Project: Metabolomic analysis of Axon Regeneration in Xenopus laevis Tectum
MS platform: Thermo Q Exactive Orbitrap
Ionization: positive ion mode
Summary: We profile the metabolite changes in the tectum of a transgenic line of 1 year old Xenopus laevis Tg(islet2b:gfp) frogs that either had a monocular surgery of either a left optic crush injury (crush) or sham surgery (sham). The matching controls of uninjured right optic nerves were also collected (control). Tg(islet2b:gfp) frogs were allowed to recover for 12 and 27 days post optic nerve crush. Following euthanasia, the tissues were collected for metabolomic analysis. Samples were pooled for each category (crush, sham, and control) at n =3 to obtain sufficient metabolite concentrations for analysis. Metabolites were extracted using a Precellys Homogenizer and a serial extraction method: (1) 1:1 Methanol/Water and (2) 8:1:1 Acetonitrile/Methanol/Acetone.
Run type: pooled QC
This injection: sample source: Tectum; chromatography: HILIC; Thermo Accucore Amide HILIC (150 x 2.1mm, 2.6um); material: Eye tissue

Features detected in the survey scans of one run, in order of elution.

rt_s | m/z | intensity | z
843 | 87.7131 | 1.2e5 | -
845 | 87.0920 | 1.2e6 | -
845 | 217.1039 | 1.0e6 | -
845 | 337.1450 | 7.9e5 | -
845 | 597.3377 | 7.7e5 | 1
845 | 313.1973 | 7.0e5 | 1
845 | 625.3899 | 6.7e5 | -
845 | 261.1299 | 6.6e5 | -
845 | 581.3639 | 6.3e5 | 1
845 | 553.3118 | 6.2e5 | -
845 | 305.1559 | 6.1e5 | -
845 | 493.3116 | 6.0e5 | -
845 | 537.3378 | 5.7e5 | 1
845 | 121.0161 | 5.6e5 | -
845 | 371.0908 | 4.5e5 | -
845 | 255.1558 | 4.4e5 | -
845 | 115.1229 | 4.3e5 | -
845 | 729.4161 | 4.1e5 | -
845 | 449.2856 | 4.0e5 | -
845 | 331.2077 | 3.9e5 | 1
845 | 340.3197 | 3.6e5 | -
845 | 773.4420 | 2.8e5 | -
845 | 202.1795 | 2.8e5 | -
845 | 368.4235 | 2.7e5 | -
845 | 101.1075 | 2.3e5 | -
845 | 587.2723 | 2.3e5 | -
845 | 108.0808 | 2.2e5 | -
845 | 669.4156 | 2.2e5 | -
845 | 342.1005 | 1.8e5 | -
845 | 362.9249 | 1.8e5 | -
845 | 312.3613 | 1.6e5 | -
845 | 789.4448 | 1.6e5 | -
845 | 87.7162 | 1.3e5 | -
849 | 105.1104 | 7.8e5 | -
849 | 83.0607 | 6.6e5 | -
849 | 332.3298 | 6.2e5 | -
849 | 352.1811 | 4.9e5 | -
849 | 79.9901 | 4.7e5 | -
849 | 167.1537 | 4.0e5 | -
849 | 111.0917 | 3.6e5 | -
849 | 102.1278 | 3.2e5 | -
854 | 102.1278 | 1.5e6 | 1
854 | 79.9901 | 1.1e6 | -
854 | 337.1450 | 5.2e5 | 1
854 | 217.1038 | 5.2e5 | -
854 | 97.0762 | 5.0e5 | -
854 | 100.1122 | 4.5e5 | -
854 | 597.3376 | 4.3e5 | 1
854 | 95.0606 | 3.9e5 | -
854 | 532.3822 | 3.7e5 | 1
854 | 123.0789 | 3.4e5 | -
854 | 81.0451 | 3.1e5 | -
854 | 685.3899 | 2.7e5 | 1
854 | 581.3637 | 2.7e5 | 1
854 | 108.0808 | 2.0e5 | -
854 | 94.0653 | 2.0e5 | -
854 | 729.4158 | 1.9e5 | -
854 | 497.2337 | 1.8e5 | -
854 | 106.0651 | 1.7e5 | -
854 | 169.1693 | 1.6e5 | -
854 | 437.2339 | 1.5e5 | -
854 | 101.1075 | 1.5e5 | -
854 | 669.4157 | 1.4e5 | 1
854 | 81.9882 | 1.3e5 | -
854 | 541.2598 | 1.3e5 | -
854 | 587.2726 | 1.3e5 | -
855 | 118.1225 | 1.4e6 | 1
855 | 353.1439 | 1.3e6 | 1
855 | 132.1015 | 1.3e6 | -
855 | 125.1071 | 1.2e6 | -
855 | 144.9817 | 1.2e6 | -
855 | 203.1747 | 1.2e6 | -
855 | 360.3609 | 1.1e6 | 1
855 | 300.3249 | 9.2e5 | 1
855 | 215.1246 | 8.6e5 | -
855 | 313.1972 | 7.8e5 | 1
855 | 277.1130 | 7.5e5 | 1
855 | 153.1381 | 7.2e5 | -
855 | 130.1587 | 7.1e5 | -
855 | 116.1069 | 6.7e5 | -
855 | 342.3352 | 6.2e5 | 1
855 | 196.2053 | 6.0e5 | 1
855 | 139.1225 | 6.0e5 | -
855 | 146.9798 | 5.8e5 | -
855 | 155.1439 | 5.7e5 | -
855 | 346.3090 | 5.5e5 | 1
855 | 193.1329 | 5.3e5 | -
855 | 576.4083 | 5.2e5 | 1
855 | 305.1558 | 5.1e5 | -
855 | 641.3636 | 5.0e5 | 1
855 | 141.1381 | 5.0e5 | -
855 | 240.1796 | 4.9e5 | -
855 | 620.4343 | 4.8e5 | 1
855 | 261.1298 | 4.8e5 | -
855 | 296.2936 | 4.7e5 | -
855 | 255.1556 | 4.5e5 | 1
855 | 389.1760 | 4.3e5 | 1
855 | 553.3115 | 4.3e5 | 1
855 | 126.1275 | 4.2e5 | -
855 | 296.2419 | 4.1e5 | -
